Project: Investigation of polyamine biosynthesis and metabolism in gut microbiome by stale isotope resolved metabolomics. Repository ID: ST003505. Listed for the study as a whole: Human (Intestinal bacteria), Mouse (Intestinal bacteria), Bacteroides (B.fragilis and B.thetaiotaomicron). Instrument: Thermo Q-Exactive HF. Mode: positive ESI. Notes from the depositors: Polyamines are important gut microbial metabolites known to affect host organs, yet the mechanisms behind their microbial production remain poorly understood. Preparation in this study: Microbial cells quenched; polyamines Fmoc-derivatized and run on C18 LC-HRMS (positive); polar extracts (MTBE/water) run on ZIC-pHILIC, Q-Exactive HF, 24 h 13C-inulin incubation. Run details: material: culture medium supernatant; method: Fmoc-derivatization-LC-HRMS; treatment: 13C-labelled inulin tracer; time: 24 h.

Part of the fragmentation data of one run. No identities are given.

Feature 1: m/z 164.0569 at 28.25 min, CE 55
peaks <- data.frame(productMz = c(94.983, 86.542, 62.255, 59.091),
  ab = c(999, 885, 858, 821))

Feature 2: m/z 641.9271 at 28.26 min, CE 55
peaks <- data.frame(productMz = c(405.770, 324.825, 164.040, 72.098, 58.916),
  ab = c(999, 953, 933, 944, 779))

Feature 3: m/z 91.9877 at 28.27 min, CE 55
peaks <- data.frame(productMz = c(87.677, 85.647, 64.102, 54.295),
  ab = c(869, 782, 999, 814))

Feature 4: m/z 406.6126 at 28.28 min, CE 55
peaks <- data.frame(productMz = c(396.879, 151.067, 84.997, 50.073),
  ab = c(966, 999, 893, 820))

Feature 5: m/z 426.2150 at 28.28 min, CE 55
peaks <- data.frame(productMz = c(408.105, 218.869, 99.950, 52.931),
  ab = c(906, 960, 999, 934))

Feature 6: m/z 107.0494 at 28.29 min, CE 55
peaks <- data.frame(productMz = c(104.734, 99.970, 94.511, 63.989, 53.956),
  ab = c(995, 999, 911, 907, 924))

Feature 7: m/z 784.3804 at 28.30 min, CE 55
peaks <- data.frame(productMz = c(347.767, 172.950, 83.931, 60.796),
  ab = c(913, 999, 818, 809))

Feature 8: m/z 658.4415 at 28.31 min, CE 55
peaks <- data.frame(productMz = c(377.115, 286.356, 264.793, 70.883, 70.046, 69.074),
  ab = c(984, 861, 999, 825, 853, 756))

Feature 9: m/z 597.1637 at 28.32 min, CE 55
peaks <- data.frame(productMz = c(389.165, 195.843, 141.664, 92.821),
  ab = c(976, 999, 941, 922))

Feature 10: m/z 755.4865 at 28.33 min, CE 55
peaks <- data.frame(productMz = c(563.127, 517.447, 475.516, 383.196, 134.975),
  ab = c(999, 950, 790, 834, 764))

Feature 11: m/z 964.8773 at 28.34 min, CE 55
peaks <- data.frame(productMz = c(390.729, 298.695, 151.933, 84.971, 70.946),
  ab = c(999, 824, 838, 767, 678))

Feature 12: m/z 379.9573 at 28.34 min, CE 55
peaks <- data.frame(productMz = c(357.110, 330.739, 160.144, 137.976),
  ab = c(783, 999, 871, 867))

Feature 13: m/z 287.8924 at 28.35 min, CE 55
peaks <- data.frame(productMz = c(134.779, 131.317, 86.098, 85.540, 50.419),
  ab = c(766, 880, 768, 999, 677))

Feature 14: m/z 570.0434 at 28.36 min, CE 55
peaks <- data.frame(productMz = c(351.601, 228.359, 153.109, 94.102, 73.364, 67.782, 64.110, 57.280),
  ab = c(781, 913, 868, 862, 999, 770, 915, 672))

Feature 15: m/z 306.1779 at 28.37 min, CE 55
peaks <- data.frame(productMz = c(160.926, 89.439, 87.952, 62.267, 62.192, 51.397),
  ab = c(999, 879, 891, 890, 956, 752))

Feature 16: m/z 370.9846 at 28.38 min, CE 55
peaks <- data.frame(productMz = c(163.258, 144.068, 127.755, 100.968, 71.405, 71.208, 51.105, 51.001, 50.846),
  ab = c(900, 999, 889, 743, 745, 848, 617, 638, 759))

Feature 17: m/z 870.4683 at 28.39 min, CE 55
peaks <- data.frame(productMz = c(445.503, 427.386, 156.287, 112.688, 91.125, 85.676, 64.505),
  ab = c(978, 999, 931, 969, 705, 755, 859))

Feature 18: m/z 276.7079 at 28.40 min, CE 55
peaks <- data.frame(productMz = c(156.626, 156.612, 123.549, 109.717, 84.982),
  ab = c(999, 942, 878, 905, 904))

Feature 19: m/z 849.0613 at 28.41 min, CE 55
peaks <- data.frame(productMz = c(689.025, 533.621, 311.792, 292.621, 152.519, 129.396, 111.510, 105.595, 70.470, 67.371),
  ab = c(999, 808, 776, 918, 791, 842, 841, 802, 748, 777))

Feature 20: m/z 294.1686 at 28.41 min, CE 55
peaks <- data.frame(productMz = c(189.902, 175.980, 129.946, 87.940, 67.065, 58.986),
  ab = c(925, 970, 999, 855, 789, 763))

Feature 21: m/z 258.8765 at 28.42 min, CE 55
peaks <- data.frame(productMz = c(224.213, 182.081, 169.930, 156.979, 100.136, 50.054),
  ab = c(871, 837, 999, 844, 987, 680))

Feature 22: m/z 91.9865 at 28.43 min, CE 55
peaks <- data.frame(productMz = c(90.416, 88.450, 61.690, 60.618, 59.740, 53.316),
  ab = c(824, 999, 819, 908, 840, 852))

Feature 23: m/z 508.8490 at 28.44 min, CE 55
peaks <- data.frame(productMz = c(384.846, 376.326, 156.902, 60.727, 55.657, 51.241),
  ab = c(906, 999, 855, 747, 631, 717))

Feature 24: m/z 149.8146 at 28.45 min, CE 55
peaks <- data.frame(productMz = c(59.545),
  ab = c(999))

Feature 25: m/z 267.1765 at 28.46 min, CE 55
peaks <- data.frame(productMz = c(206.007, 138.913, 111.085, 91.020, 70.958),
  ab = c(951, 839, 999, 909, 781))

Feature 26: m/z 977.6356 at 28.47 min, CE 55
peaks <- data.frame(productMz = c(542.811, 291.031, 281.962, 199.119),
  ab = c(999, 667, 737, 662))

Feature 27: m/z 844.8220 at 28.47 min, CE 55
peaks <- data.frame(productMz = c(637.079, 268.743, 151.092, 135.076),
  ab = c(949, 999, 838, 803))

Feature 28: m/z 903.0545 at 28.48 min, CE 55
peaks <- data.frame(productMz = c(889.122, 858.906, 666.600, 566.510, 559.906, 538.582, 505.517, 368.009, 253.061),
  ab = c(789, 940, 885, 999, 879, 776, 668, 884, 754))

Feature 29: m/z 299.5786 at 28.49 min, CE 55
peaks <- data.frame(productMz = c(275.879, 177.499, 76.548, 67.927, 65.131, 60.409, 60.345, 55.690),
  ab = c(980, 911, 991, 819, 945, 999, 934, 855))

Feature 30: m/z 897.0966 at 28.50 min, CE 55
peaks <- data.frame(productMz = c(270.732, 176.226, 152.881, 113.889, 73.881, 68.948),
  ab = c(967, 999, 998, 924, 901, 856))

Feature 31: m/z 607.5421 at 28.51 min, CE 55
peaks <- data.frame(productMz = c(367.917, 167.518, 91.293, 78.622, 73.149, 71.840, 71.618, 52.114, 50.184),
  ab = c(733, 999, 743, 718, 630, 688, 624, 537, 659))

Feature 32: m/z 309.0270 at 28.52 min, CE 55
peaks <- data.frame(productMz = c(96.455, 67.239, 61.103),
  ab = c(999, 933, 915))

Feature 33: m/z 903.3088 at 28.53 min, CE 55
peaks <- data.frame(productMz = c(764.297, 744.122, 620.398, 510.285, 466.396, 414.865, 391.800, 347.068, 304.165, 131.140, 78.010, 65.013),
  ab = c(939, 893, 999, 992, 818, 957, 789, 846, 880, 813, 664, 774))

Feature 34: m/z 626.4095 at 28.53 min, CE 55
peaks <- data.frame(productMz = c(598.036, 480.714, 326.883, 299.082, 276.292, 72.895),
  ab = c(999, 948, 882, 803, 987, 733))

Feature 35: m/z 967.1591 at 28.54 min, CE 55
peaks <- data.frame(productMz = c(933.587, 919.510, 777.178, 696.221, 465.662, 271.179, 222.795, 99.138, 66.999),
  ab = c(882, 968, 948, 799, 786, 864, 999, 695, 743))

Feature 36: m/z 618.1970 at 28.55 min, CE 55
peaks <- data.frame(productMz = c(304.802, 292.872, 252.121, 217.159, 138.115, 71.029, 68.888, 56.949),
  ab = c(974, 813, 999, 923, 891, 806, 848, 737))

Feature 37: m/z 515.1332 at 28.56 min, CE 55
peaks <- data.frame(productMz = c(475.095, 382.191, 317.220, 237.196, 178.109, 120.973, 92.873),
  ab = c(915, 956, 999, 848, 831, 828, 809))

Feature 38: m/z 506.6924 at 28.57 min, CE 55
peaks <- data.frame(productMz = c(193.600, 169.117, 126.162, 86.028, 70.343),
  ab = c(819, 999, 867, 839, 874))

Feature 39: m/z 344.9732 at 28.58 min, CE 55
peaks <- data.frame(productMz = c(240.983, 166.091, 109.897, 91.989, 62.008),
  ab = c(701, 608, 675, 999, 583))

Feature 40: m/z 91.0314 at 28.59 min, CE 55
peaks <- data.frame(productMz = c(71.221, 70.792, 68.491, 67.061, 63.466, 58.430, 51.952),
  ab = c(904, 829, 932, 926, 888, 999, 785))

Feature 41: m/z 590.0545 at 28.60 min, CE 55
peaks <- data.frame(productMz = c(183.130, 155.897, 79.483, 75.651, 53.825),
  ab = c(999, 931, 948, 741, 717))

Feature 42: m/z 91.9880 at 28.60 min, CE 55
peaks <- data.frame(productMz = c(74.428, 63.005),
  ab = c(999, 938))

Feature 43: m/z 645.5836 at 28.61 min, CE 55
peaks <- data.frame(productMz = c(434.665, 267.802, 265.989, 114.059, 75.919),
  ab = c(875, 915, 999, 852, 835))

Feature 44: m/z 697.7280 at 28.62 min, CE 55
peaks <- data.frame(productMz = c(574.412, 555.192, 544.696, 179.035),
  ab = c(961, 900, 999, 859))

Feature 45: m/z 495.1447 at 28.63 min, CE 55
peaks <- data.frame(productMz = c(475.192, 286.356, 275.812, 160.848, 154.832, 147.001, 56.912),
  ab = c(804, 771, 865, 802, 792, 999, 749))

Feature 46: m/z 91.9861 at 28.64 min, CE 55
peaks <- data.frame(productMz = c(77.761, 58.921),
  ab = c(999, 986))

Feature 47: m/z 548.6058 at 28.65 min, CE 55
peaks <- data.frame(productMz = c(532.590, 294.235, 134.872, 123.158),
  ab = c(939, 999, 795, 850))

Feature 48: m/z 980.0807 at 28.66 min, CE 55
peaks <- data.frame(productMz = c(567.133, 482.726, 476.929, 328.932, 293.781, 74.074),
  ab = c(879, 999, 938, 914, 968, 827))

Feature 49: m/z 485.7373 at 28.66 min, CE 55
peaks <- data.frame(productMz = c(274.627, 231.023, 223.714, 158.227, 123.032, 103.979, 83.842, 60.740, 59.748, 54.567, 53.254),
  ab = c(999, 978, 944, 982, 916, 962, 886, 977, 832, 945, 778))

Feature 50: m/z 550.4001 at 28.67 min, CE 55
peaks <- data.frame(productMz = c(503.279, 311.324, 279.928, 216.810, 180.075, 110.048, 100.072),
  ab = c(916, 904, 999, 936, 918, 839, 785))

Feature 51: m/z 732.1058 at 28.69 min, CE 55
peaks <- data.frame(productMz = c(304.230, 261.872, 186.237, 131.068),
  ab = c(948, 985, 999, 914))
